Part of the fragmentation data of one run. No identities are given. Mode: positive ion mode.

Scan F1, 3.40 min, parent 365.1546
305.155|42.6
306.157|15.8
321.115|5.4
363.161|100.0

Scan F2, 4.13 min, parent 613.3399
303.047|2.9
613.340|100.0

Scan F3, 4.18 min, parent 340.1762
337.662|100.0

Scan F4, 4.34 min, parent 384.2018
384.200|100.0
384.702|31.9

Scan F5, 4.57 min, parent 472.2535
133.087|7.2
406.214|6.0
447.228|7.5
469.241|7.1
469.750|5.2
472.254|100.0

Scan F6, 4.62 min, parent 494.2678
133.082|5.3
144.079|4.5
491.758|5.9
494.266|100.0

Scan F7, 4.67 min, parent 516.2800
144.073|4.4
240.112|4.3
513.277|5.6
513.768|5.8
516.280|100.0

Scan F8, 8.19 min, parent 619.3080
499.363|5.3
500.364|2.4
619.310|100.0

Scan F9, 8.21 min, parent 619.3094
133.083|2.1
499.358|11.4
539.342|3.3
619.307|100.0

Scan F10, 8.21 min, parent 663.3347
543.392|4.3
544.378|4.1
563.399|2.5
663.335|100.0

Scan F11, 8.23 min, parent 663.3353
543.386|3.3
663.334|100.0

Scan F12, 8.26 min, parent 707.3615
228.201|5.1
587.408|4.6
607.437|6.1
707.362|100.0

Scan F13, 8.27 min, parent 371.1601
283.261|100.0
284.267|20.2
371.158|10.5

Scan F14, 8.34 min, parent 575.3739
228.204|4.9
575.373|100.0

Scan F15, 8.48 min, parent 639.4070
639.407|100.0

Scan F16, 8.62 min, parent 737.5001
737.502|100.0

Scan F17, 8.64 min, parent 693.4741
177.115|0.9
693.474|100.0

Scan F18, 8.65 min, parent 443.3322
283.262|11.3
441.319|5.1
443.331|100.0

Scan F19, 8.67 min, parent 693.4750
693.473|100.0

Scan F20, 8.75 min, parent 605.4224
605.422|100.0

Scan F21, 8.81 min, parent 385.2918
297.277|20.6
298.281|4.6
324.327|0.9
385.292|100.0

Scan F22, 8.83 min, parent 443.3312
296.327|12.5
309.276|14.3
310.282|5.6
324.327|3.5
385.176|4.6
385.290|4.7
443.331|100.0

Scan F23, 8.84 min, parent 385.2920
283.261|1.2
297.277|17.2
298.281|3.9
385.291|100.0

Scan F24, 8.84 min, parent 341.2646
106.088|13.9
283.260|16.0
326.300|4.6
341.264|100.0

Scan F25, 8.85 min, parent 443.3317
296.328|22.1
309.279|12.2
310.277|4.3
310.310|3.9
324.329|3.4
385.172|3.4
441.321|4.4
443.331|100.0

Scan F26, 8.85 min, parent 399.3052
283.260|5.4
297.278|5.5
309.277|37.2
310.275|10.3
311.283|8.2
399.306|100.0

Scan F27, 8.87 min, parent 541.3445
97.101|1.5
125.096|4.5
133.089|2.1
144.077|1.4
166.087|1.6
177.112|1.4
215.127|100.0
216.130|10.4
217.129|2.3
283.262|98.4
284.264|18.1
285.270|1.9
333.180|1.3
340.320|1.2
541.343|22.4

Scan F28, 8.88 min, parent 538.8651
133.086|3.6
213.110|2.5
215.127|84.6
221.134|3.3
283.261|100.0
340.318|3.5
377.216|3.4

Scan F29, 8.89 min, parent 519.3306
133.086|6.2
144.075|11.6
166.087|7.7
177.111|8.6
218.064|5.2
282.271|6.9
289.159|5.6
333.189|9.5
377.212|7.9
517.315|5.4
517.367|39.3
519.329|100.0

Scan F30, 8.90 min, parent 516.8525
133.085|74.6
144.075|73.4
177.111|63.7
187.132|66.7
283.260|100.0
284.265|38.6
289.158|24.9
333.187|34.4
334.188|30.7
479.243|26.8
514.437|30.0

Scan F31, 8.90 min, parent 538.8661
125.096|3.4
144.079|1.6
166.085|2.3
177.113|1.9
215.127|79.2
283.261|100.0

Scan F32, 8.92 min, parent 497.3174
133.087|6.0
144.076|6.8
166.090|8.6
177.112|8.7
255.226|4.2
289.155|8.4
333.187|7.4
377.209|5.4
494.813|6.3
495.314|7.7
497.316|100.0

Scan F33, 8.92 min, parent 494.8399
133.086|89.7
144.074|47.5
177.112|100.0
289.155|57.9
333.190|47.1
377.208|88.0

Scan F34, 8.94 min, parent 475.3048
133.086|10.4
144.075|8.0
177.111|5.6
282.275|5.5
289.160|4.1
333.187|8.3
377.203|4.5
421.235|4.5
473.343|22.5
475.304|100.0

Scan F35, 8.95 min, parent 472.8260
133.085|53.4
144.081|65.5
177.111|100.0
282.279|62.3
333.189|69.4
377.211|37.7
413.286|44.1

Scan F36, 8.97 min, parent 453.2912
177.110|21.6
450.287|10.4
453.292|100.0

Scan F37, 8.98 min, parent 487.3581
296.326|3.2
487.359|100.0

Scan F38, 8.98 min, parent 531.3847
296.325|5.3
531.385|100.0

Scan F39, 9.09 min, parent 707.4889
707.488|100.0

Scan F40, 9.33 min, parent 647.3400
527.388|8.4
528.385|1.9
567.381|1.7
647.339|100.0

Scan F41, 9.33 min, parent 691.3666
571.417|4.2
691.364|100.0

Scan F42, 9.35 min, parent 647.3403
527.386|6.1
647.340|100.0

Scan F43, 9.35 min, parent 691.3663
571.415|3.9
691.365|100.0

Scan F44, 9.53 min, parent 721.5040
721.504|100.0

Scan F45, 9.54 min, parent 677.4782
283.264|2.3
677.478|100.0

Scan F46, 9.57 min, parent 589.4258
589.427|100.0

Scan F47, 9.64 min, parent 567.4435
125.098|2.2
177.111|3.0
215.126|70.8
216.130|5.3
309.277|2.4
311.291|100.0
312.297|5.5

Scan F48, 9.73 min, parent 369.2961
97.103|5.9
106.088|47.6
310.307|6.0
311.294|62.1
354.334|26.3
369.296|100.0

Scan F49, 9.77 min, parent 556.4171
201.145|7.9
283.260|6.4
311.293|7.7
556.415|100.0

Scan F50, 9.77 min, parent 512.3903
397.271|3.0
455.306|2.0
512.390|100.0

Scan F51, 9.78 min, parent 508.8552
296.292|100.0
297.292|31.0
377.208|38.9

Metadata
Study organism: Homo sapiens
MS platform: maXis
Material: child mattress dust
Health: no asthma
Data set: Mattress Dust
